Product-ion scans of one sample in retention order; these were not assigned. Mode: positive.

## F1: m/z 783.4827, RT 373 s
masses: [599.5026, 184.0531, 685.5042, 783.4814, 600.5072, 686.5089, 635.4682, 513.3522, 601.5073, 337.2621, 653.4781, 687.5089, 567.4036, 611.3292, 263.2215, 350.2604, 665.3790, 636.4698, 667.4902, 733.4473, 780.5605, 185.0564]
heights: [1000, 937, 838, 477, 373, 347, 125, 112, 92, 86, 83, 81, 79, 74, 73, 69, 61, 58, 58, 55, 53, 52]

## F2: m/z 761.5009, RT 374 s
masses: [491.3697, 545.4172, 492.3721, 613.4827, 614.4847, 546.4226, 277.2026, 671.5248, 263.2222, 337.2635, 758.5912, 184.0522, 109.0731, 531.4015, 155.0847, 229.1272, 493.3762, 759.5995]
heights: [1000, 401, 356, 311, 170, 158, 116, 90, 89, 84, 82, 81, 76, 65, 61, 49, 48, 41]

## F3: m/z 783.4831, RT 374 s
masses: [184.0532, 599.5036, 685.5036, 600.5060, 783.4826, 686.5057, 263.2219, 337.2634, 611.3342, 513.3520, 635.4663, 601.5104, 185.0559, 350.2599, 687.5137, 653.4722, 567.3990, 733.4435]
heights: [1000, 871, 537, 330, 262, 235, 92, 85, 76, 74, 71, 69, 61, 54, 53, 44, 42, 40]

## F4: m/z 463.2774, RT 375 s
masses: [463.2770, 355.2153, 356.2186]
heights: [1000, 375, 89]

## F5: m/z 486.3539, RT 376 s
masses: [315.2201, 149.1083, 316.2240, 191.0869, 219.1925, 245.1378, 109.0371, 125.1064, 231.1215, 173.0743, 163.1257, 135.0911, 147.0929, 227.1254, 145.0767, 150.1118]
heights: [1000, 370, 244, 145, 141, 124, 90, 57, 56, 55, 55, 52, 48, 48, 44, 41]

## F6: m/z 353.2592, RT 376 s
masses: [303.2194, 98.9779, 95.0563, 304.2233, 135.0164, 109.0013, 109.0713, 321.2332, 133.0770, 81.0378, 117.0421, 107.0214, 83.0545, 135.0900, 93.0382, 97.0690, 121.0755, 111.0154, 123.0148, 135.0560, 123.0875, 351.2351]
heights: [1000, 349, 201, 173, 143, 122, 121, 89, 86, 82, 77, 73, 70, 70, 69, 67, 64, 63, 55, 55, 54, 54]

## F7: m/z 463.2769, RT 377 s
masses: [463.2767, 355.2148, 356.2184]
heights: [1000, 381, 97]

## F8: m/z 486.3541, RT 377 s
masses: [315.2206, 149.1089, 132.0763, 219.1922, 316.2219, 191.0870, 86.0653, 109.0359, 245.1366, 163.1258, 125.1056, 265.2395, 132.0026, 147.0943, 173.0750, 128.0439, 199.1293, 109.0736, 81.0385, 133.0746, 123.0900, 227.1240]
heights: [1000, 477, 247, 240, 234, 222, 151, 145, 142, 121, 96, 92, 86, 82, 82, 80, 77, 76, 76, 74, 70, 70]

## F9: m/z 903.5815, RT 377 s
masses: [463.2762, 603.5333, 901.7264, 464.2802, 184.0530, 604.5388, 599.5018, 549.3499, 601.5182, 901.5988, 451.3135, 453.3131, 473.2827, 622.4866, 550.3718, 605.5488, 326.0525, 465.2898, 679.5201, 621.5026, 475.3121, 95.0575]
heights: [1000, 476, 396, 186, 180, 177, 155, 113, 109, 85, 84, 84, 77, 68, 64, 64, 62, 62, 60, 60, 57, 56]

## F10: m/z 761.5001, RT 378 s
masses: [491.3695, 492.3731, 613.4830, 406.3220, 758.5933, 184.0526, 343.2142, 614.4839, 671.5219, 375.2414, 277.2039, 545.4172, 759.5977, 263.2222, 409.3202, 337.2638, 360.3145, 229.1267, 672.5272, 155.0839, 575.5022, 546.4205]
heights: [1000, 326, 268, 163, 163, 160, 159, 139, 121, 119, 111, 106, 98, 88, 79, 76, 70, 69, 63, 63, 61, 60]

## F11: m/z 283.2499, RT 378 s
masses: [135.0911, 149.1083, 107.0564, 95.0553, 121.0739, 97.0711, 83.0538, 93.0397, 81.0377, 97.0345, 69.0357, 109.0727, 163.1260, 111.0513, 139.0881, 177.1431, 247.2251, 79.0220, 125.0696, 153.1033, 191.1585, 111.0895]
heights: [1000, 683, 668, 660, 631, 596, 590, 556, 507, 486, 439, 423, 268, 266, 225, 204, 201, 200, 170, 158, 153, 153]

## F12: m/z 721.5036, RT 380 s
masses: [621.4824, 599.5020, 622.4890, 719.4877, 718.4938, 458.3418, 600.5073, 721.4954, 453.3520, 120.9379, 719.4017, 397.2606, 601.5146, 263.2195, 623.5032, 184.0542, 121.0723, 277.2033, 149.1094, 627.4590, 133.0778, 439.2125]
heights: [1000, 630, 467, 418, 315, 277, 265, 259, 202, 199, 193, 167, 126, 118, 112, 108, 107, 103, 101, 92, 91, 88]

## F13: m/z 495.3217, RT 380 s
masses: [495.3162, 355.2155, 463.2972, 435.3023, 464.3017, 356.2173, 403.2736, 436.3055, 371.2475, 431.2709, 493.3228, 120.9632, 404.2764, 372.2498, 373.2276, 432.2720, 357.2229, 465.3052]
heights: [1000, 160, 144, 94, 39, 35, 31, 26, 25, 20, 19, 9, 8, 7, 7, 7, 7, 7]

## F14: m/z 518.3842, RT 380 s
masses: [315.2198, 316.2238, 149.1086, 191.0861, 184.0523, 219.1923, 245.1374, 485.2802, 125.1060]
heights: [1000, 245, 235, 156, 138, 125, 94, 76, 42]

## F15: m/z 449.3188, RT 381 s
masses: [449.3139, 389.2659, 447.2996, 432.3036, 263.2230, 400.2822, 337.2657, 147.0969, 433.3070, 372.2794, 135.0567, 95.0541, 303.2145]
heights: [1000, 198, 167, 111, 83, 69, 65, 65, 62, 61, 56, 52, 52]

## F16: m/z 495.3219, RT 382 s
masses: [495.3153, 355.2145, 463.2975, 435.3028, 356.2188, 464.3019, 403.2737, 436.3048, 371.2466, 431.2711, 493.3223, 349.2655, 120.9642, 172.0384]
heights: [1000, 201, 159, 109, 44, 38, 37, 25, 21, 18, 12, 11, 11, 9]

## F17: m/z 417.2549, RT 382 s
masses: [417.2545, 303.2195, 357.2308, 304.2245, 358.2369, 332.2559, 350.2728, 135.0193, 351.2673, 305.2250, 333.2572, 336.2493, 119.0596, 123.0230, 112.9946, 133.0744, 99.9801, 135.0521]
heights: [1000, 234, 226, 53, 46, 44, 28, 24, 19, 15, 15, 12, 12, 11, 10, 10, 10, 9]

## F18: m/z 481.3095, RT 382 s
masses: [481.3092, 421.2863, 422.2885, 303.2203, 479.3083, 335.2479, 447.2810, 132.0026, 424.3396, 389.2614, 423.2936]
heights: [1000, 251, 66, 45, 32, 25, 18, 14, 14, 14, 10]

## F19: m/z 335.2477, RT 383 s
masses: [303.2192, 304.2239, 107.0205, 135.0196, 109.0001, 79.0209]
heights: [1000, 164, 157, 134, 82, 51]

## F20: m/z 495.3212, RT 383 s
masses: [495.3156, 355.2149, 463.2977, 435.3024, 356.2189, 464.3018, 403.2757, 436.3058, 431.2684, 371.2451, 465.3016, 128.0442]
heights: [1000, 313, 158, 104, 84, 41, 35, 28, 26, 20, 14, 13]

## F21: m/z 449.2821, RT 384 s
masses: [449.2816, 389.2579, 391.2746, 303.2195, 390.2618, 263.2220, 112.9962, 304.2225, 115.0113, 335.2472, 417.2558, 264.2265, 337.2624]
heights: [1000, 187, 71, 70, 59, 53, 26, 21, 16, 14, 14, 12, 8]

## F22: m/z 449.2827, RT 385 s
masses: [449.2823, 389.2580, 303.2200, 263.2227, 391.2746, 304.2222, 390.2599, 417.2570, 112.9952, 264.2233, 337.2612, 335.2502, 115.0121, 392.2770, 95.0551, 357.2318, 134.9979, 305.2326, 135.0198, 447.3051, 81.0373, 95.0185]
heights: [1000, 125, 106, 69, 53, 31, 31, 26, 20, 16, 16, 16, 8, 8, 8, 7, 6, 6, 6, 6, 5, 5]

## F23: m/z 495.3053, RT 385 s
masses: [495.3047, 355.2152, 356.2187, 373.2246]
heights: [1000, 594, 144, 28]

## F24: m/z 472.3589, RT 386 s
masses: [113.0682, 315.2208, 149.1082, 81.0376, 146.0201, 303.2190, 109.0737, 109.0359, 191.0866, 245.1388, 76.0422, 147.0944, 149.0752, 83.0541, 316.2235, 132.0025, 146.0565, 141.0667, 114.0713, 107.0559, 163.1272, 95.0542]
heights: [1000, 895, 509, 341, 307, 278, 239, 224, 221, 183, 181, 164, 164, 157, 156, 154, 147, 140, 136, 133, 131, 128]

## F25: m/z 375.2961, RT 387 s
masses: [375.2966, 249.1482, 250.1556, 235.1316, 251.1627, 209.1131, 157.0776, 223.1307, 195.0970, 221.1143, 234.1234, 211.1299, 207.0998, 208.1050, 197.1124, 183.0958, 222.1216, 236.1371, 181.0813, 210.1182, 193.0825, 151.0154]
heights: [1000, 690, 649, 437, 404, 330, 280, 260, 235, 142, 128, 127, 118, 115, 108, 104, 102, 101, 100, 81, 77, 66]

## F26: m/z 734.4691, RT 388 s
masses: [732.5797, 472.3608, 474.3735, 236.1331, 498.3740, 467.3706, 470.3441, 684.4310, 685.4312, 589.4813, 521.4177, 499.3788, 480.3635, 634.3878, 468.3710, 260.1312, 473.3607, 599.5037, 475.3841, 652.4022, 471.3511, 335.2083]
heights: [1000, 478, 439, 403, 396, 312, 299, 250, 192, 168, 166, 160, 141, 114, 102, 101, 94, 92, 91, 91, 89, 83]

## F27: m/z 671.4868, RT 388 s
masses: [671.4874, 375.2424, 319.2138, 669.4692, 335.2502, 320.2169, 376.2535, 301.2014, 575.5065, 95.0550, 573.4758, 373.2209, 135.0906, 245.2135, 669.2584, 669.3582, 669.3956, 88.0070, 109.0347, 511.2969, 377.2536, 668.4623]
heights: [1000, 103, 68, 33, 23, 20, 19, 15, 11, 8, 8, 8, 8, 8, 8, 7, 7, 6, 6, 6, 6, 6]

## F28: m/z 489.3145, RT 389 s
masses: [489.3161, 457.2867, 331.2575, 447.2797, 112.9947, 363.2827, 176.0448, 368.3150, 335.2456, 449.2781, 487.3654, 349.2607, 151.0149, 132.0034, 315.2220, 121.0720, 93.0389, 448.2826, 487.2864, 430.3330, 450.3007, 149.1091]
heights: [1000, 139, 120, 82, 68, 61, 57, 55, 46, 41, 41, 37, 37, 35, 33, 32, 31, 28, 26, 25, 25, 25]

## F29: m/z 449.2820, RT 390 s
masses: [449.2833, 447.3031, 392.3082, 168.0431, 126.0297, 415.2767, 112.9953, 350.2901, 95.0550, 387.2749, 416.2786, 364.3130, 386.2603, 446.3247]
heights: [1000, 408, 140, 91, 68, 56, 38, 34, 31, 25, 18, 18, 18, 17]

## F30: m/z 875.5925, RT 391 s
masses: [449.2823, 184.0532, 447.3028, 450.2869, 433.2958, 577.5191, 575.5007, 467.3333, 448.3020, 599.5020, 419.2717, 451.2890, 465.3307]
heights: [1000, 290, 255, 251, 206, 170, 100, 90, 84, 73, 69, 56, 47]

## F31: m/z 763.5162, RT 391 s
masses: [547.4341, 760.6110, 493.3855, 184.0530, 615.4995, 761.6123, 548.4372, 498.3761, 494.3872, 533.4193, 616.5025, 491.3693, 265.2379, 277.2046, 499.3845, 154.9861, 339.2827, 500.3899, 349.1328, 480.3658, 236.1335, 575.5032]
heights: [1000, 775, 735, 657, 553, 442, 418, 365, 272, 206, 172, 158, 156, 125, 124, 108, 104, 104, 104, 104, 100, 95]

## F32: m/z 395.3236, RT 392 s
masses: [375.2950, 211.1293, 157.0781, 251.1637, 197.1135, 199.1282, 250.1556, 213.1447, 249.1471, 253.1785, 159.0936, 209.1138, 225.1445, 83.0538, 169.0793, 69.0364, 171.0945, 185.1121, 223.1302, 377.3114, 109.0728, 395.3218]
heights: [1000, 990, 856, 667, 576, 491, 463, 459, 459, 427, 419, 417, 400, 394, 390, 378, 373, 372, 359, 339, 339, 318]

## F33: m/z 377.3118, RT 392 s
masses: [157.0778, 377.3118, 159.0943, 158.0821, 149.1084, 375.2975, 171.0955, 142.0528, 251.1634, 107.0564, 160.0976, 249.1467, 197.1131, 250.1540, 93.0397, 252.1715, 135.0927, 253.1765, 183.0963, 155.0637]
heights: [1000, 688, 570, 137, 122, 113, 100, 84, 69, 69, 66, 58, 58, 55, 49, 47, 45, 45, 42, 40]

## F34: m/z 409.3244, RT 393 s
masses: [98.9790, 95.0549, 109.0720, 131.0592, 81.0375, 145.0784, 119.0591, 173.1093, 107.0578, 159.0925, 185.1115, 199.1299, 105.0401, 161.1098, 171.0928, 69.0347, 135.0892, 177.0690, 173.0733, 149.0734, 313.2772, 117.0430]
heights: [1000, 604, 455, 386, 335, 316, 233, 229, 210, 200, 191, 191, 186, 185, 177, 156, 155, 146, 143, 143, 140, 135]

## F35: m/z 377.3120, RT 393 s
masses: [157.0780, 377.3117, 159.0931, 158.0816, 375.2962, 142.0532, 171.0945, 251.1632, 149.1077, 107.0574, 197.1125, 250.1559, 121.0738, 237.1453, 249.1486, 253.1787, 211.1295]
heights: [1000, 661, 467, 134, 100, 98, 96, 94, 79, 70, 64, 52, 46, 45, 44, 44, 42]

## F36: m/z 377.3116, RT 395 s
masses: [157.0781, 159.0936, 377.3116, 158.0820, 171.0935, 149.1085, 251.1629, 142.0542, 93.0399, 107.0578, 237.1488, 253.1803, 197.1118, 160.0976, 121.0734, 359.2867, 223.1309, 135.0921]
heights: [1000, 587, 579, 151, 106, 80, 73, 61, 60, 59, 57, 56, 49, 48, 46, 44, 43, 42]

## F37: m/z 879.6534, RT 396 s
masses: [451.3139, 577.5190, 452.3163, 449.3191, 578.5214, 599.5016, 184.0533, 575.5051, 501.3192, 450.3199, 453.3232, 467.3276, 448.3083, 469.3303, 796.5482]
heights: [1000, 454, 292, 225, 176, 83, 65, 65, 63, 61, 55, 48, 47, 47, 40]

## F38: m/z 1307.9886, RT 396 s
masses: [451.3134, 452.3140, 449.3145, 450.3157, 599.4941, 588.2971, 469.3196, 920.5164]
heights: [1000, 351, 127, 81, 79, 57, 57, 53]

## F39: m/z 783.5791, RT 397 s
masses: [371.2470, 403.2740, 372.2507, 184.0528, 404.2781, 599.5040, 600.5065]
heights: [1000, 862, 240, 215, 203, 138, 56]

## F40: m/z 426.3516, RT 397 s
masses: [331.2511, 349.2644, 332.2580, 363.2816, 112.9947, 109.0728, 424.3112, 147.0912, 121.0751, 157.0772, 350.2646, 195.0808, 83.0525, 365.0935, 139.0168, 191.0844, 69.0371, 333.2581, 119.0578, 135.0877, 169.0845, 133.0369]
heights: [1000, 221, 201, 121, 113, 101, 100, 99, 80, 70, 63, 59, 58, 57, 55, 55, 54, 54, 53, 53, 51, 50]

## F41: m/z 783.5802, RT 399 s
masses: [371.2471, 403.2748, 184.0532, 372.2509, 404.2776, 599.5022, 600.5059]
heights: [1000, 731, 271, 231, 183, 159, 67]

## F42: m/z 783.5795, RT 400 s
masses: [371.2469, 403.2741, 184.0529, 372.2507, 599.5030, 404.2783, 600.5060]
heights: [1000, 575, 331, 215, 173, 163, 77]

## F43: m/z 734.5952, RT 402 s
masses: [734.5952, 472.3586, 732.5784, 498.3742, 236.1327, 473.3625, 470.3439, 184.0528, 499.3802, 480.3647, 454.3481, 474.3725, 471.3454, 163.9874, 144.0792, 599.5021, 237.1374, 575.4995, 481.3642, 731.5530, 500.3864, 455.3459]
heights: [1000, 395, 382, 194, 192, 142, 116, 82, 80, 71, 58, 48, 43, 33, 29, 27, 25, 25, 24, 22, 19, 19]

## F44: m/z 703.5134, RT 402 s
masses: [276.2551, 703.5125, 502.4578, 277.2575, 520.4683, 244.2116, 503.4632, 340.2750, 262.2379, 259.2267, 294.2655, 504.4727, 521.4702, 367.2381, 245.2131, 682.5263, 446.3375, 147.0936, 310.2636, 683.5220, 247.2275, 341.2802]
heights: [1000, 404, 304, 252, 192, 183, 140, 135, 126, 125, 123, 104, 99, 82, 75, 68, 56, 50, 50, 46, 45, 43]

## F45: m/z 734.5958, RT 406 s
masses: [734.5939, 472.3579, 498.3763, 732.5779, 236.1323, 473.3607, 184.0524, 480.3630, 454.3479, 499.3778, 597.4855, 474.3713, 470.3396, 163.9872, 575.5009, 144.0780, 731.5521, 695.4664, 120.9395, 237.1367, 644.4933]
heights: [1000, 349, 151, 126, 123, 107, 65, 65, 48, 46, 45, 44, 43, 41, 36, 28, 20, 19, 18, 18, 17]

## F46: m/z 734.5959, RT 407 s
masses: [734.5948, 472.3591, 498.3749, 236.1326, 473.3619, 732.5761, 184.0522, 163.9857, 480.3642, 454.3454, 575.5037, 499.3803, 474.3713, 597.4862, 144.0786, 731.5510, 470.3463, 237.1373, 162.0892, 120.9391, 732.5187]
heights: [1000, 327, 165, 131, 112, 98, 57, 55, 46, 44, 35, 34, 32, 27, 26, 23, 23, 18, 18, 17, 14]

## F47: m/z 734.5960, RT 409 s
masses: [734.5950, 472.3594, 236.1336, 498.3742, 473.3606, 163.9861, 597.4890, 480.3633, 732.5820, 575.5063, 499.3755, 454.3492, 184.0522, 695.4653, 474.3755, 470.3429, 144.0782, 731.5436, 598.4843, 576.5031, 481.3672, 120.9401]
heights: [1000, 339, 121, 118, 104, 69, 63, 56, 54, 45, 44, 44, 36, 30, 25, 22, 18, 18, 17, 16, 16, 16]

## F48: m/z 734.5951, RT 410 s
masses: [734.5951, 472.3576, 498.3758, 236.1331, 163.9856, 473.3636, 597.4843, 575.5031, 454.3473, 732.5779, 695.4631, 499.3819, 480.3602, 474.3739, 184.0533, 120.9389, 470.3447, 144.0772, 598.4894, 731.5576, 237.1365, 644.4919]
heights: [1000, 344, 147, 141, 96, 83, 81, 72, 58, 52, 43, 41, 40, 37, 29, 28, 27, 20, 20, 17, 17, 17]

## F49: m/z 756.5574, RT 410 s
masses: [184.0526, 498.3745, 756.5594, 599.5019, 185.0552, 236.1322, 499.3778, 480.3640]
heights: [1000, 203, 85, 62, 57, 53, 44, 41]

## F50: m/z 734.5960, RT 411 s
masses: [734.5959, 472.3585, 498.3763, 163.9859, 236.1323, 597.4843, 473.3600, 575.5007, 454.3499, 480.3630, 499.3811, 695.4630, 120.9389, 732.5809, 598.4917, 474.3719, 576.5059, 144.0780, 455.3530, 481.3608]
heights: [1000, 347, 141, 111, 109, 92, 90, 75, 65, 54, 50, 48, 42, 39, 32, 25, 23, 22, 19, 15]

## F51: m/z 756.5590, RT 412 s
masses: [184.0529, 498.3758, 756.5634, 185.0562, 599.5049, 499.3803, 236.1327, 480.3651]
heights: [1000, 229, 80, 64, 52, 52, 50, 40]

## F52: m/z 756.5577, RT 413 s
masses: [184.0527, 498.3760, 756.5621, 236.1328, 599.5021, 499.3786, 185.0564, 480.3649]
heights: [1000, 297, 87, 82, 64, 62, 61, 54]

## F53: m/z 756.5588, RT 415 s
masses: [184.0526, 498.3762, 236.1342, 480.3643, 756.5616, 499.3758, 599.5002, 185.0567, 669.5108, 655.4913, 496.3600]
heights: [1000, 456, 127, 92, 92, 87, 76, 69, 58, 56, 55]

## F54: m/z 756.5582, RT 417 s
masses: [184.0528, 498.3752, 236.1328, 499.3799, 480.3641, 599.5037, 597.4887, 669.5080, 185.0565, 655.4935, 496.3619]
heights: [1000, 539, 107, 104, 101, 82, 70, 53, 46, 45, 43]

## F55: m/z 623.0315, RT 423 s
masses: [623.0310, 540.0031, 477.9815, 393.9636, 475.9880, 558.0156, 455.9831, 413.9677, 541.0048, 415.9667, 457.9814, 351.9504, 331.9445, 373.9518, 289.9342]
heights: [1000, 710, 268, 192, 179, 170, 169, 137, 105, 92, 87, 73, 69, 34, 34]

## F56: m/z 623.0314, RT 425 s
masses: [623.0318, 540.0040, 477.9841, 558.0167, 393.9625, 475.9903, 455.9799, 413.9679, 415.9662, 331.9403, 541.0046, 457.9807, 351.9537, 290.9183, 395.9587, 621.4224]
heights: [1000, 776, 264, 227, 160, 147, 118, 91, 88, 80, 67, 54, 50, 41, 41, 40]

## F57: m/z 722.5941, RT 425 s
masses: [720.5797, 722.5949, 460.3586, 458.3414, 498.3756, 236.1330, 599.5040, 621.4852, 461.3595, 499.3783, 600.5010, 120.9388, 622.4879, 720.4655, 719.4653, 480.3648, 459.3491, 685.4350, 623.5025, 601.5047, 440.3256, 442.3477]
heights: [1000, 785, 349, 272, 260, 228, 181, 150, 136, 113, 98, 85, 78, 74, 73, 71, 53, 52, 46, 46, 45, 44]

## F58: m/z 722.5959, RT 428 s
masses: [722.5923, 720.5782, 460.3582, 236.1330, 458.3429, 599.5056, 498.3762, 621.4838, 600.5053, 461.3609, 622.4907, 442.3492, 459.3409, 499.3799, 685.4407, 276.2559, 719.4646, 480.3596, 120.9387, 720.4870, 443.3478, 496.3556]
heights: [1000, 702, 482, 235, 189, 167, 157, 146, 107, 103, 102, 75, 70, 70, 69, 69, 60, 57, 56, 49, 42, 40]

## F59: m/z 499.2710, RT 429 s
masses: [499.2699, 236.1334, 132.0046, 497.3772, 497.2636, 496.3660, 174.0545, 377.3012, 109.0739, 197.0609, 340.2868, 128.0427, 251.1097, 321.2292, 496.2573, 111.0526, 162.0918, 95.0565, 181.0615, 81.0371, 497.2072, 179.0836]
heights: [1000, 107, 62, 52, 38, 35, 34, 30, 25, 25, 25, 22, 21, 20, 20, 20, 20, 19, 19, 19, 19, 18]

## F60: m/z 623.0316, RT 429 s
masses: [623.0305, 540.0029, 477.9825, 558.0146, 393.9632, 455.9831, 475.9874, 331.9432, 415.9651, 541.0020, 413.9691, 351.9525, 291.9297, 269.9215, 311.9366, 290.9132, 395.9583, 373.9539, 476.9967, 289.9269, 621.4175, 353.9459]
heights: [1000, 783, 318, 235, 154, 154, 145, 102, 87, 74, 73, 54, 49, 45, 41, 40, 37, 36, 36, 36, 35, 34]

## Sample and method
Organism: Amanita pantherinoides
Instrument: impact HD
Extract: methanol
Setting: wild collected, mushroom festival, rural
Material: mushroom fruiting body tissue
Study: Mount Pisgah Mushrooms 2019 Samples
